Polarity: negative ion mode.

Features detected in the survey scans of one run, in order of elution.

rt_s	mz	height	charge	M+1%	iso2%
140	1224.998	1.9e1	-	-	-
140	499.930	1.8e1	-	-	-
140	345.916	3.9e1	-	-	-
140	589.019	1.9e1	-	-	-
140	375.167	1.7e1	-	-	-
140	183.871	1.1e1	-	-	-
140	186.863	1.1e1	-	-	-
141	442.013	1.9e1	-	-	-
141	284.127	1.3e1	-	-	-
142	102.949	1.8e1	-	-	-
143	137.013	4.3e1	-	-	-
143	591.062	1.2e1	-	-	-
143	389.032	8.1e0	-	-	-
144	400.074	4.3e1	-	-	-
144	183.013	9.8e0	-	-	-
144	145.932	6.1e0	-	-	-
144	611.146	1.7e1	-	-	-
144	116.928	1.6e1	-	-	-
145	119.051	5.4e1	-	-	-
145	180.066	4.9e1	-	-	-
145	150.036	2.3e1	-	-	-
145	471.957	9.1e0	-	-	-
146	385.110	1.9e1	-	-	-
146	146.943	1.0e1	-	-	-
147	534.097	5.3e1	-	-	-
147	620.062	4.9e1	-	-	-
147	399.010	2.4e1	-	-	-
147	137.009	4.4e1	-	-	-
147	101.025	4.2e1	-	-	-
147	492.979	3.4e1	-	-	-
147	436.015	2.9e1	-	-	-
147	183.018	2.1e1	-	-	-
147	143.037	1.1e1	-	-	-
148	429.980	3.8e1	-	-	-
148	113.025	3.8e1	-	-	-
148	161.050	4.3e1	-	-	-
148	401.989	4.2e1	-	-	-
148	405.077	2.3e1	-	-	-
149	390.031	6.1e0	-	-	-
150	335.133	1.2e1	-	-	-
150	134.994	6.1e0	-	-	-
150	151.900	5.8e0	-	-	-
150	735.068	5.1e0	-	-	-
150	306.076	6.1e0	-	-	-
150	162.982	6.1e0	-	-	-
151	466.058	5.9e1	-	-	-
151	451.060	4.3e1	-	-	-
151	397.041	6.1e0	-	-	-
152	431.991	6.0e1	-	-	-
152	437.955	1.3e1	-	-	-
152	206.978	1.2e1	-	-	-
153	375.056	5.5e1	-	-	-
153	218.877	1.2e1	-	-	-
153	457.780	6.1e0	-	-	-
153	438.068	1.9e1	-	-	-
154	147.048	5.8e1	-	-	-
154	382.958	1.2e1	-	-	-
154	536.110	1.0e1	-	-	-
154	122.027	2.9e1	-	-	-
154	103.058	2.6e1	-	-	-
155	534.099	3.6e1	-	-	-
155	480.032	2.0e1	-	-	-
155	465.052	1.2e1	-	-	-
155	727.198	7.1e0	-	-	-
156	338.087	3.8e1	-	-	-
156	103.924	1.2e1	-	-	-
156	367.123	1.0e1	-	-	-
157	160.896	7.1e0	-	-	-
158	116.931	1.8e1	-	-	-
158	114.056	2.3e1	-	-	-
158	134.991	1.3e1	-	-	-
159	165.902	5.1e0	-	-	-
160	103.920	1.1e1	-	-	-
161	388.044	2.3e1	-	-	-
161	152.894	1.6e1	-	-	-
161	133.050	8.7e0	-	-	-
162	145.930	6.1e0	-	-	-
162	453.046	1.1e1	-	-	-
163	101.959	5.1e0	-	-	-
163	218.104	6.3e1	-	-	-
163	272.028	1.7e1	-	-	-
163	146.082	1.5e1	-	-	-
164	406.033	9.1e0	-	-	-
164	218.877	6.1e0	-	-	-
165	430.052	2.7e1	-	-	-
165	611.148	1.0e1	-	-	-
165	306.081	6.1e0	-	-	-
166	390.047	7.1e0	-	-	-
166	101.947	8.7e0	-	-	-
167	160.041	1.4e1	-	-	-
167	103.923	1.5e1	-	-	-
167	162.981	1.5e1	-	-	-
167	178.979	8.4e0	-	-	-
167	262.869	5.1e0	-	-	-
168	514.233	8.9e0	-	-	-
168	352.856	5.1e0	-	-	-
169	504.088	4.6e1	-	-	-
169	315.105	1.8e1	-	-	-
169	115.923	5.1e0	-	-	-
169	495.068	5.4e1	-	-	-
169	183.020	1.5e1	-	-	-
170	375.057	2.4e1	-	-	-
170	146.942	1.0e1	-	-	-
170	217.865	5.1e0	-	-	-
170	573.095	1.8e1	-	-	-
172	1011.095	5.8e1	-	-	-
172	548.051	4.8e1	-	-	-
172	197.046	3.8e1	-	-	-
172	534.013	3.1e1	-	-	-
172	558.039	3.0e1	-	-	-
172	152.895	2.5e1	-	-	-
172	534.994	7.1e0	-	-	-
173	531.005	4.9e1	-	-	-
173	981.140	3.1e1	-	-	-
173	575.002	2.6e1	-	-	-
173	399.987	1.2e1	-	-	-
174	112.985	7.1e0	-	-	-
174	103.921	1.5e1	-	-	-
175	493.059	5.9e1	-	-	-
175	388.040	2.0e1	-	-	-
175	385.119	4.3e1	-	-	-
175	162.985	8.1e0	-	-	-
177	229.020	7.1e0	-	-	-
178	134.989	9.1e0	-	-	-
178	390.064	5.4e1	-	-	-
178	480.979	3.4e1	-	-	-
178	195.035	1.1e1	-	-	-
179	456.985	6.4e1	-	-	-
179	441.986	2.8e1	-	-	-
179	925.012	2.0e1	-	-	-
179	345.914	2.3e1	-	-	-
179	456.032	2.3e1	-	-	-
179	290.987	1.8e1	-	-	-
179	824.036	1.3e1	-	-	-
180	152.897	3.1e1	-	-	-
180	358.036	9.1e0	-	-	-
182	115.923	9.1e0	-	-	-
182	112.985	8.1e0	-	-	-
182	116.930	2.0e1	-	-	-
183	178.983	8.0e0	-	-	-
183	103.924	1.2e1	-	-	-
184	162.984	1.3e1	-	-	-
184	173.878	8.6e0	-	-	-
185	183.017	1.8e1	-	-	-
185	146.943	1.4e1	-	-	-
186	410.043	1.7e1	-	-	-
186	117.932	5.1e0	-	-	-
186	409.046	2.2e1	-	-	-
186	206.976	1.5e1	-	-	-
186	134.992	1.1e1	-	-	-
187	494.085	4.1e1	-	-	-
187	112.986	5.3e0	-	-	-
188	440.039	1.3e1	-	-	-
188	606.941	6.1e0	-	-	-
189	519.968	2.4e1	-	-	-
189	372.045	5.6e1	-	-	-
189	388.049	2.2e1	-	-	-
189	183.020	1.5e1	-	-	-
190	702.191	4.5e1	-	-	-
190	179.056	9.5e0	-	-	-
190	278.980	3.4e1	-	-	-
190	379.058	3.0e1	-	-	-
190	101.028	2.5e1	-	-	-
190	134.988	5.2e0	-	-	-
192	137.011	4.8e1	-	-	-
192	386.066	4.3e1	-	-	-
192	102.949	2.1e1	-	-	-
192	411.933	7.8e0	-	-	-
192	376.954	6.8e0	-	-	-
192	159.898	6.1e0	-	-	-
193	109.030	3.3e1	-	-	-
193	108.023	3.2e1	-	-	-
193	223.058	1.8e1	-	-	-
193	373.037	3.7e1	-	-	-
193	385.113	3.2e1	-	-	-
193	498.128	2.3e1	-	-	-
194	371.098	4.8e1	-	-	-
194	339.082	1.7e1	-	-	-
194	135.047	3.4e1	-	-	-
195	323.967	1.3e1	-	-	-
195	103.919	1.0e1	-	-	-
196	118.991	6.6e0	-	-	-
196	103.921	2.2e1	-	-	-
197	137.011	5.3e1	-	-	-
197	128.929	5.1e0	-	-	-
198	146.937	1.4e1	-	-	-
198	784.143	4.8e1	-	-	-
199	766.145	4.3e1	-	-	-
199	112.984	7.1e0	-	-	-
199	100.934	6.4e0	-	-	-
200	785.147	1.6e1	-	-	-
200	118.993	9.1e0	-	-	-
200	654.154	6.7e1	-	-	-
200	116.930	2.6e1	-	-	-
200	134.988	1.2e1	-	-	-
201	190.923	1.1e1	-	-	-
201	102.950	2.1e1	-	-	-
203	589.027	4.4e1	-	-	-
204	478.082	4.5e1	-	-	-
204	1025.167	5.7e1	-	-	-
